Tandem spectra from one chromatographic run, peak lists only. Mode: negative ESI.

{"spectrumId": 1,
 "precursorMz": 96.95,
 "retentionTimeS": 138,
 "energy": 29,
 "ions": {"52.73": 29,"96.76": 999}}

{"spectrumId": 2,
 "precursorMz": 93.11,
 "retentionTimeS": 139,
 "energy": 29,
 "ions": {"72.91": 7,"92.74": 999}}

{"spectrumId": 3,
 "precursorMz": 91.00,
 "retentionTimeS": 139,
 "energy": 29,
 "ions": {"58.99": 1,"72.99": 1,"90.82": 999}}

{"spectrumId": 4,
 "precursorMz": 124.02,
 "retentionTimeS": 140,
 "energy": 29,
 "ions": {"61.70": 999,"79.17": 297,"79.80": 578,"91.72": 43,"104.03": 79,"104.79": 185,"123.81": 396}}

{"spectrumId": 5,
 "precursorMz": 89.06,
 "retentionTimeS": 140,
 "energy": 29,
 "ions": {"74.73": 11,"88.79": 999}}

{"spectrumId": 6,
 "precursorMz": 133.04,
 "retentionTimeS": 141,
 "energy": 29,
 "ions": {"88.84": 11,"114.87": 37,"132.91": 999}}

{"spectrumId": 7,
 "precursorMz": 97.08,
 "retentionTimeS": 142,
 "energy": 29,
 "ions": {"52.72": 36,"96.72": 999}}

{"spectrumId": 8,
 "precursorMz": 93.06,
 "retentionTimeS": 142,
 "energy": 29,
 "ions": {"59.94": 1,"61.89": 1,"72.89": 5,"92.85": 999}}

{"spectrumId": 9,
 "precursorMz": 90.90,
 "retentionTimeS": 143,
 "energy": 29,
 "ions": {"70.94": 3,"90.82": 999}}

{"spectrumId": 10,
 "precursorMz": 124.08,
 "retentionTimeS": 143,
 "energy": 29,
 "ions": {"61.77": 999,"79.51": 737,"91.83": 41,"92.74": 42,"103.93": 92,"104.87": 134,"123.80": 428}}

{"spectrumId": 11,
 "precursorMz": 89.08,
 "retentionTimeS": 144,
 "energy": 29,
 "ions": {"87.88": 133,"88.76": 999}}

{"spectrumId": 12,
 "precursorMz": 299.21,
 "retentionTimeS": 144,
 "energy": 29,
 "ions": {"88.77": 374,"100.87": 196,"112.79": 510,"118.88": 811,"124.91": 71,"130.87": 207,"142.80": 602,"148.98": 91,"160.87": 461,"178.83": 999}}

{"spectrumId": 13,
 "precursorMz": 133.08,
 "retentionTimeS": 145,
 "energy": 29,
 "ions": {"88.81": 11,"114.93": 34,"132.84": 999}}

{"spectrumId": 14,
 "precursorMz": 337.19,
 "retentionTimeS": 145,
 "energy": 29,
 "ions": {"163.01": 73,"172.81": 75,"190.95": 999,"191.90": 59}}

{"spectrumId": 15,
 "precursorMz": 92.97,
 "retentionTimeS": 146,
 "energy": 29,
 "ions": {"72.91": 6,"92.73": 999}}

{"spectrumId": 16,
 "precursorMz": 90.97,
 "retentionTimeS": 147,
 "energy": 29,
 "ions": {"89.88": 128,"90.72": 999}}

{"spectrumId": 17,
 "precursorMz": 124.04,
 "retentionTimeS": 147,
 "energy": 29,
 "ions": {"61.81": 999,"79.03": 182,"79.77": 553,"91.82": 55,"103.70": 82,"104.80": 190,"123.90": 308}}

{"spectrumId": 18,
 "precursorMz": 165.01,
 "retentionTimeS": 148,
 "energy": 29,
 "ions": {"73.71": 183,"78.71": 916,"101.95": 483,"120.98": 346,"132.85": 252,"135.82": 249,"136.91": 953,"146.77": 999,"148.87": 521,"164.91": 667}}

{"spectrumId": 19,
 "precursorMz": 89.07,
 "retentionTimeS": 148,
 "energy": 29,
 "ions": {"58.91": 2,"88.77": 999}}

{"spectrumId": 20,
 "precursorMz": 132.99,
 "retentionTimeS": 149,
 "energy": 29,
 "ions": {"88.80": 10,"100.93": 6,"113.96": 8,"114.89": 45,"132.95": 999}}

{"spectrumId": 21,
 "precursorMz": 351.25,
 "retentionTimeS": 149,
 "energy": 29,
 "ions": {"112.81": 99,"174.97": 40,"231.06": 104,"249.00": 999,"250.13": 89,"333.12": 214}}

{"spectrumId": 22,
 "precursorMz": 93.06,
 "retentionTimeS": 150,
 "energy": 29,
 "ions": {"60.94": 5,"92.78": 999}}

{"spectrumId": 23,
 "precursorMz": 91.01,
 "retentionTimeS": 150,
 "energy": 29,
 "ions": {"88.89": 6,"90.87": 999}}

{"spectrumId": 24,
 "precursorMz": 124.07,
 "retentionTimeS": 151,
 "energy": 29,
 "ions": {"61.60": 999,"79.15": 214,"79.77": 421,"91.78": 63,"103.89": 74,"104.91": 233,"123.80": 319}}

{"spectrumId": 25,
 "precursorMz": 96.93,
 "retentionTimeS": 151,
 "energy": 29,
 "ions": {"52.70": 40,"96.78": 999}}

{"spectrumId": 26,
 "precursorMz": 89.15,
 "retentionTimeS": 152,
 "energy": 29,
 "ions": {"58.94": 1,"60.89": 1,"88.76": 999}}

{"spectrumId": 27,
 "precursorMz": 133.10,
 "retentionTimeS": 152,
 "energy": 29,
 "ions": {"88.83": 12,"100.87": 8,"113.90": 7,"114.85": 68,"132.92": 999}}

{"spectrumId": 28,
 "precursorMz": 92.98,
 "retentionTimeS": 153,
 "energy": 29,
 "ions": {"62.09": 1,"92.74": 999}}

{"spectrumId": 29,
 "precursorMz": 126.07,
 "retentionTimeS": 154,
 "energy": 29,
 "ions": {"125.06": 193,"125.91": 999}}

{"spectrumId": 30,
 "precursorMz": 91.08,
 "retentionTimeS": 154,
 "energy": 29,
 "ions": {"71.91": 2,"72.99": 1,"90.79": 999}}

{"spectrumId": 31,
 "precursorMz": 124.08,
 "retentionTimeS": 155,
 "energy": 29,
 "ions": {"60.01": 40,"61.69": 812,"79.61": 669,"91.91": 64,"103.72": 120,"104.79": 156,"105.88": 38,"123.85": 999}}

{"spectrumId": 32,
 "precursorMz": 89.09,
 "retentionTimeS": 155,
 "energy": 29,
 "ions": {"74.78": 10,"88.73": 999}}

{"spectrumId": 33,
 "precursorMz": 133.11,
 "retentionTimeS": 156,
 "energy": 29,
 "ions": {"88.89": 8,"100.90": 6,"114.83": 51,"132.92": 999}}

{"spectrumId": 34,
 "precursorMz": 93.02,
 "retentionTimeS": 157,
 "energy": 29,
 "ions": {"71.89": 1,"72.94": 4,"73.89": 6,"92.78": 999}}

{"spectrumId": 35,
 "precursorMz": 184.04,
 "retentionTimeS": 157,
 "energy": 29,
 "ions": {"88.91": 399,"120.98": 338,"139.05": 306,"139.95": 474,"140.98": 363,"145.80": 208,"146.89": 325,"155.08": 350,"164.79": 981,"165.91": 999}}

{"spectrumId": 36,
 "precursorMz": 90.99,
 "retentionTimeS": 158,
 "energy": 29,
 "ions": {"58.98": 1,"90.70": 999}}

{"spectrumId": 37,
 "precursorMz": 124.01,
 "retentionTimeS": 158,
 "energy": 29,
 "ions": {"61.67": 999,"79.05": 176,"79.75": 676,"90.62": 61,"91.88": 46,"92.65": 78,"104.02": 136,"104.98": 268,"105.83": 79,"123.86": 566}}

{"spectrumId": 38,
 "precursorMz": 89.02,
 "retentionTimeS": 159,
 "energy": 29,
 "ions": {"87.90": 109,"88.81": 999}}

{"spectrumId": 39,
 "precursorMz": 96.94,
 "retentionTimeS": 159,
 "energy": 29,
 "ions": {"52.74": 34,"96.61": 999}}

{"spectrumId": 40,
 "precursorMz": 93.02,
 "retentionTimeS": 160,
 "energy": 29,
 "ions": {"60.04": 1,"61.93": 2,"73.89": 4,"74.88": 1,"91.11": 2,"92.79": 999}}

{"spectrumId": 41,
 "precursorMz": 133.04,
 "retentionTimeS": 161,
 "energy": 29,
 "ions": {"87.87": 5,"88.75": 13,"100.73": 10,"114.92": 74,"132.97": 999}}

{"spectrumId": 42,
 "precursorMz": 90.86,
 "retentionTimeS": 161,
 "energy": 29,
 "ions": {"59.95": 1,"70.91": 1,"76.89": 2,"88.76": 10,"90.67": 999}}

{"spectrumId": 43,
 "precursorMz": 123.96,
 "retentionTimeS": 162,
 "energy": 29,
 "ions": {"61.62": 999,"78.52": 42,"79.62": 688,"92.01": 54,"104.16": 128,"104.97": 212,"123.80": 354}}

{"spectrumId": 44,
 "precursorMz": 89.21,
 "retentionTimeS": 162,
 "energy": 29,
 "ions": {"74.59": 999}}

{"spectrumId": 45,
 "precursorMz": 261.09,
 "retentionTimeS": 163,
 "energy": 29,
 "ions": {"124.91": 414,"169.02": 90,"187.00": 999,"188.10": 65}}

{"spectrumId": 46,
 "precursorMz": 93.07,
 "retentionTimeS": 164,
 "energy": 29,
 "ions": {"72.06": 3,"73.06": 4,"73.88": 5,"92.74": 999}}

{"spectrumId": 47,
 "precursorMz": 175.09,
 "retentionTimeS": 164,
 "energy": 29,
 "ions": {"56.90": 53,"72.86": 49,"74.78": 566,"128.92": 92,"130.85": 83,"175.08": 999}}

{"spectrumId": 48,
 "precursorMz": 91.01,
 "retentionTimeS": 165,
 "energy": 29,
 "ions": {"89.77": 123,"90.86": 999}}

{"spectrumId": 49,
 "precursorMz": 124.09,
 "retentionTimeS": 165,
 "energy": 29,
 "ions": {"59.75": 58,"61.63": 999,"79.07": 172,"79.76": 638,"103.81": 44,"104.86": 346,"105.85": 52,"123.88": 521}}

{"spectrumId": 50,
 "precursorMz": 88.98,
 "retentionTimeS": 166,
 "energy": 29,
 "ions": {"87.80": 92,"88.71": 999}}

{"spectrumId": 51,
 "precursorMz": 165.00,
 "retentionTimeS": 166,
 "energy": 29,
 "ions": {"73.81": 239,"100.89": 232,"102.00": 615,"120.88": 438,"132.97": 443,"136.12": 426,"136.98": 863,"146.97": 999,"148.96": 806,"164.95": 360}}

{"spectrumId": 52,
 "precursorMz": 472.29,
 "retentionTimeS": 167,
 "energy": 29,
 "ions": {"326.07": 138,"454.33": 999,"455.43": 92}}

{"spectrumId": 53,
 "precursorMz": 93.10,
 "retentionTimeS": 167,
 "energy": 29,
 "ions": {"59.91": 1,"62.06": 1,"92.76": 999}}

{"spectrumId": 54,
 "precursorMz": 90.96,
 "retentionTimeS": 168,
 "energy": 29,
 "ions": {"71.91": 3,"88.99": 10,"90.72": 999}}

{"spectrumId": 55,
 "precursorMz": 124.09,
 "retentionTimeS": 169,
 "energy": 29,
 "ions": {"59.88": 53,"60.76": 72,"61.77": 999,"79.68": 814,"91.79": 52,"92.89": 113,"104.08": 131,"104.84": 223,"105.82": 40,"123.80": 610}}

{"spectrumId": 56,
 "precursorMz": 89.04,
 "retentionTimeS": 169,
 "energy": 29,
 "ions": {"87.80": 110,"88.70": 999}}

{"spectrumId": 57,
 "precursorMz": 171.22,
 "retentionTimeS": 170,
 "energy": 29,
 "ions": {"124.92": 31,"126.20": 25,"126.88": 61,"128.01": 10,"151.91": 28,"152.96": 211,"153.97": 200,"156.81": 14,"170.95": 999}}

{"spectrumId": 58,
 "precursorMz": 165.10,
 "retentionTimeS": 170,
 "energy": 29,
 "ions": {"59.66": 264,"73.81": 225,"101.94": 396,"120.96": 468,"132.92": 468,"136.02": 308,"136.99": 999,"146.97": 860,"148.87": 598,"164.92": 338}}

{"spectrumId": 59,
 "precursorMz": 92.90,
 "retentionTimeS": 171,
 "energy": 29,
 "ions": {"60.91": 5,"71.98": 1,"72.94": 7,"92.86": 999}}

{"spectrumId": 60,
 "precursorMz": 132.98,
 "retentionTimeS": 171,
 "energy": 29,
 "ions": {"87.95": 7,"88.82": 12,"114.09": 17,"114.81": 71,"132.83": 999}}

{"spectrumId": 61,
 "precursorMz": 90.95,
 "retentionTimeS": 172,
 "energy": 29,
 "ions": {"89.91": 199,"90.78": 999}}

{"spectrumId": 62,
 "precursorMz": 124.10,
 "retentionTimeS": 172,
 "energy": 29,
 "ions": {"61.78": 999,"79.64": 749,"91.76": 64,"103.87": 78,"104.70": 236,"105.85": 43,"123.77": 482}}

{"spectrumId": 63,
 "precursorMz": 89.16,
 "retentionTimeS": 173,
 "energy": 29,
 "ions": {"75.93": 1,"88.79": 999}}

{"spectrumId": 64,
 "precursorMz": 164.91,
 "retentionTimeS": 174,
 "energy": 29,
 "ions": {"73.53": 327,"92.76": 255,"101.95": 412,"120.95": 503,"132.84": 470,"135.98": 313,"136.98": 999,"146.90": 955,"148.96": 637,"164.93": 413}}

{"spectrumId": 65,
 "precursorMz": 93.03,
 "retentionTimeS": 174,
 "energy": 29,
 "ions": {"59.89": 2,"72.90": 6,"92.80": 999}}

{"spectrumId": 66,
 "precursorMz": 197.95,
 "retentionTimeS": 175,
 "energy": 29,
 "ions": {"180.90": 999,"197.91": 112}}

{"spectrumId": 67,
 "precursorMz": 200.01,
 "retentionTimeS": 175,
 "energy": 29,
 "ions": {"181.91": 247,"182.81": 999,"199.87": 50}}

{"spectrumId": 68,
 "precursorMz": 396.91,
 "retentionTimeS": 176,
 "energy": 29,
 "ions": {"197.96": 999}}

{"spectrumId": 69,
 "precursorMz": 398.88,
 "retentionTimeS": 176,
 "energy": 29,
 "ions": {"197.94": 999,"198.87": 594,"199.93": 400}}

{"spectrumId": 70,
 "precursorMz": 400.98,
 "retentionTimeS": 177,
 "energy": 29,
 "ions": {"197.95": 415,"198.98": 432,"199.88": 999,"200.88": 446,"269.02": 181}}

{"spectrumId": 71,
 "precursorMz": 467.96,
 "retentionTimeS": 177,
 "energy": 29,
 "ions": {"180.85": 99,"197.84": 999}}

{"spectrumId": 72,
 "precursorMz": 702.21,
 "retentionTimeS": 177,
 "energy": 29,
 "ions": {"487.18": 267,"488.25": 60,"519.21": 402,"520.28": 80,"626.30": 711,"627.28": 221,"670.32": 999,"671.39": 261,"684.34": 387,"685.32": 114}}

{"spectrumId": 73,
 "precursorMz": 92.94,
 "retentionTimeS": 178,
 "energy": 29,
 "ions": {"71.90": 1,"92.74": 999}}

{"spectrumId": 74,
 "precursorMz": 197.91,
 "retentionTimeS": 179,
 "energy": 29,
 "ions": {"180.84": 999,"181.82": 77}}

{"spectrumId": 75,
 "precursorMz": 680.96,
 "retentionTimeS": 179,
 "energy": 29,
 "ions": {"357.21": 84,"519.13": 999}}

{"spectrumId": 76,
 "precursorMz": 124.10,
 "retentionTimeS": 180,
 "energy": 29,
 "ions": {"61.72": 999,"78.73": 56,"79.68": 862,"91.80": 53,"103.97": 148,"104.94": 377,"105.95": 42,"123.81": 629}}

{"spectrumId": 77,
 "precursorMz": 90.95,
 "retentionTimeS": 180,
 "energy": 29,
 "ions": {"89.92": 173,"90.81": 999}}

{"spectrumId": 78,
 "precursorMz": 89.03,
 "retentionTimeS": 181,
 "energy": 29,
 "ions": {"74.88": 5,"88.90": 999}}

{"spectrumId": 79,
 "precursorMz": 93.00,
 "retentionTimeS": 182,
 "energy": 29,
 "ions": {"90.03": 1,"92.74": 999}}

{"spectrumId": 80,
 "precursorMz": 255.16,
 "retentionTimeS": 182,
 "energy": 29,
 "ions": {"167.97": 78,"212.01": 255,"213.01": 42,"240.00": 999,"240.88": 136,"255.07": 750}}

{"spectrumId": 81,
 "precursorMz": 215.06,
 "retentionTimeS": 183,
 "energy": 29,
 "ions": {"197.07": 999,"198.03": 101}}

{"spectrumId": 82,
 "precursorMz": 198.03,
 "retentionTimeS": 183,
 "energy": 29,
 "ions": {"180.93": 999,"181.97": 83}}

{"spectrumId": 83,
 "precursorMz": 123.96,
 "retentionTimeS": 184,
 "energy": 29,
 "ions": {"59.75": 78,"61.08": 89,"61.76": 999,"78.95": 187,"79.65": 722,"91.69": 51,"103.92": 128,"105.00": 255,"107.02": 42,"123.83": 614}}

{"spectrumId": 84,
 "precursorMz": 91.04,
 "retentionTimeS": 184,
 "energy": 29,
 "ions": {"60.92": 1,"75.88": 1,"90.69": 999}}

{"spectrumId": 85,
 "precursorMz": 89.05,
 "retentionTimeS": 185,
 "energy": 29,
 "ions": {"75.92": 1,"88.82": 999}}

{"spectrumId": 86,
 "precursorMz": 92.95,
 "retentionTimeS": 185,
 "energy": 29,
 "ions": {"59.99": 1,"72.94": 5,"92.77": 999}}

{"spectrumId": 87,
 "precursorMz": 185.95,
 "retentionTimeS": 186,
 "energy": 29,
 "ions": {"91.91": 340,"122.73": 285,"123.88": 346,"124.91": 592,"140.91": 305,"146.95": 473,"147.94": 297,"165.98": 328,"166.98": 999,"167.93": 378}}

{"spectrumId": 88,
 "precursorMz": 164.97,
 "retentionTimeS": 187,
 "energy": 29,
 "ions": {"73.66": 233,"74.81": 365,"101.97": 362,"120.93": 423,"132.88": 518,"136.02": 386,"136.99": 999,"146.90": 943,"148.88": 751,"164.79": 420}}

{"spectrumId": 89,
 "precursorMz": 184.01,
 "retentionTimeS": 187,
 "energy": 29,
 "ions": {"88.90": 372,"115.80": 160,"119.98": 212,"120.94": 155,"138.91": 459,"139.91": 268,"141.02": 271,"154.97": 239,"164.90": 700,"165.94": 999}}

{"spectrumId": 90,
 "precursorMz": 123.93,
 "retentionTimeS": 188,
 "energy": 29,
 "ions": {"59.87": 62,"61.64": 999,"79.65": 818,"91.77": 76,"103.89": 102,"104.70": 349,"123.85": 523}}

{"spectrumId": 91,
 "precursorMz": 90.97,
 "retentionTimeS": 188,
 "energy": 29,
 "ions": {"70.98": 1,"89.05": 6,"90.78": 999}}

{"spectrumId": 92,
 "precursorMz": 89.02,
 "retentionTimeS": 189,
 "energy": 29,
 "ions": {"75.88": 1,"88.76": 999}}

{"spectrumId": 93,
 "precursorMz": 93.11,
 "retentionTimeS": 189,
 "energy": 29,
 "ions": {"60.95": 7,"72.01": 1,"92.76": 999}}

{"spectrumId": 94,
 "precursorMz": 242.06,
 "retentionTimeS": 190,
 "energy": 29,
 "ions": {"224.91": 999,"225.95": 55}}

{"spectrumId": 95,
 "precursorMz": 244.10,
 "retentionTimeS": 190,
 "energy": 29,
 "ions": {"225.88": 95,"226.89": 999,"227.89": 61}}

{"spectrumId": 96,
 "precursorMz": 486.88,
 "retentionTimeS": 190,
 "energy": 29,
 "ions": {"224.85": 43,"226.93": 40,"241.91": 999,"243.22": 161,"243.86": 819}}

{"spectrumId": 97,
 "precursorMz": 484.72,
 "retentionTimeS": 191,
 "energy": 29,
 "ions": {"224.90": 48,"241.90": 999,"376.02": 49}}

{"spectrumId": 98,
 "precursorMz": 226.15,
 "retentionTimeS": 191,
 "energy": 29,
 "ions": {"180.88": 999,"181.84": 418,"182.81": 64}}

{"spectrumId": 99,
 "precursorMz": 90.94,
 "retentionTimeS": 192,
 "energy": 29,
 "ions": {"89.75": 92,"90.74": 999}}

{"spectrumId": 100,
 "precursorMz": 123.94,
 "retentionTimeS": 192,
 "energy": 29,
 "ions": {"59.69": 83,"61.78": 999,"79.04": 195,"79.74": 644,"90.73": 50,"91.97": 76,"103.81": 136,"104.85": 207,"123.83": 445}}

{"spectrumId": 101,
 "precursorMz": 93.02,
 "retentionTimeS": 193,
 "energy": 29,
 "ions": {"92.01": 65,"92.84": 999}}

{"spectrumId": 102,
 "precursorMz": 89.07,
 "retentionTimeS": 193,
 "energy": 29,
 "ions": {"58.93": 2,"88.75": 999}}

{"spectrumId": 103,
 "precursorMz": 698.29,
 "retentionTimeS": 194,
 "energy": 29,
 "ions": {"666.41": 999,"667.35": 321}}

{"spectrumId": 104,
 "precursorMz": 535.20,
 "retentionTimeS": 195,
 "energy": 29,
 "ions": {"503.17": 999,"504.22": 214,"517.23": 56}}

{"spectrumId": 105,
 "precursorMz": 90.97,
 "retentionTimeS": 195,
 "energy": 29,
 "ions": {"58.91": 4,"70.90": 1,"72.94": 1,"90.83": 999}}

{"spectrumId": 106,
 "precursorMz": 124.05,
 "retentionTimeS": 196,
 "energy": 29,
 "ions": {"59.58": 86,"61.54": 999,"79.63": 764,"90.79": 64,"91.77": 129,"92.80": 67,"103.91": 55,"104.87": 218,"123.75": 578}}

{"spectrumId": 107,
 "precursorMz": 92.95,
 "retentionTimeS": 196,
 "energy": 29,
 "ions": {"91.75": 51,"92.76": 999}}

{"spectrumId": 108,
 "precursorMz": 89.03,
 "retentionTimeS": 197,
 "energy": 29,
 "ions": {"58.00": 1,"70.90": 4,"88.75": 999}}

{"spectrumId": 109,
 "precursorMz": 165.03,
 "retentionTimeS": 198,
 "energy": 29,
 "ions": {"73.93": 308,"92.81": 248,"101.79": 230,"120.88": 523,"132.86": 428,"136.00": 326,"136.93": 999,"146.80": 582,"148.89": 630,"164.96": 365}}

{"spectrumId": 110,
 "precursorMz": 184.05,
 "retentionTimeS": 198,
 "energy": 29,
 "ions": {"88.77": 651,"115.81": 299,"119.63": 277,"120.76": 414,"138.93": 668,"140.97": 561,"145.97": 443,"146.93": 388,"164.90": 999,"165.92": 919}}

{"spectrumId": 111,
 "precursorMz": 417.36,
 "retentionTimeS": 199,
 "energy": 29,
 "ions": {"124.87": 102,"148.93": 73,"172.96": 745,"173.94": 52,"186.96": 920,"188.10": 83,"246.91": 999,"248.04": 126,"261.10": 787,"262.15": 124}}

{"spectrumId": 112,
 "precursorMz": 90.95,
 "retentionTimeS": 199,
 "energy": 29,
 "ions": {"89.68": 119,"90.72": 999}}

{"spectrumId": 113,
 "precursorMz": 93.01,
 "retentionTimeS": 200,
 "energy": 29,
 "ions": {"59.98": 1,"92.69": 999}}

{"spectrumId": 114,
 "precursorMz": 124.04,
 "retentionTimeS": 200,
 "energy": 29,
 "ions": {"59.63": 51,"61.79": 999,"79.58": 791,"91.93": 88,"92.83": 57,"103.79": 134,"104.82": 192,"123.78": 424}}

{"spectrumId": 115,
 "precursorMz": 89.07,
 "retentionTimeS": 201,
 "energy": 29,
 "ions": {"87.87": 133,"88.70": 999}}

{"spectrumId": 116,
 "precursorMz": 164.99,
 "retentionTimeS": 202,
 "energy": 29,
 "ions": {"73.86": 304,"92.86": 260,"101.84": 309,"120.92": 498,"132.90": 393,"135.95": 426,"137.00": 999,"146.91": 834,"148.86": 804,"164.92": 416}}

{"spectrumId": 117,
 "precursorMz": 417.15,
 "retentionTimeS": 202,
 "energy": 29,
 "ions": {"124.92": 106,"172.97": 682,"173.92": 58,"187.04": 859,"188.18": 84,"247.07": 876,"248.04": 95,"261.09": 999,"262.02": 69}}

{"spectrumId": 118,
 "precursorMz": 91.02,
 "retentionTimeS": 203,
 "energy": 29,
 "ions": {"89.81": 102,"90.86": 999}}

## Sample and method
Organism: Nicotiana tabacum
Strain: White Burley
Method: LC-MS negative ion mode, Thermo LTQ
Material: leaf
Title: M-CMV infected Nicotiana tabacum
Repository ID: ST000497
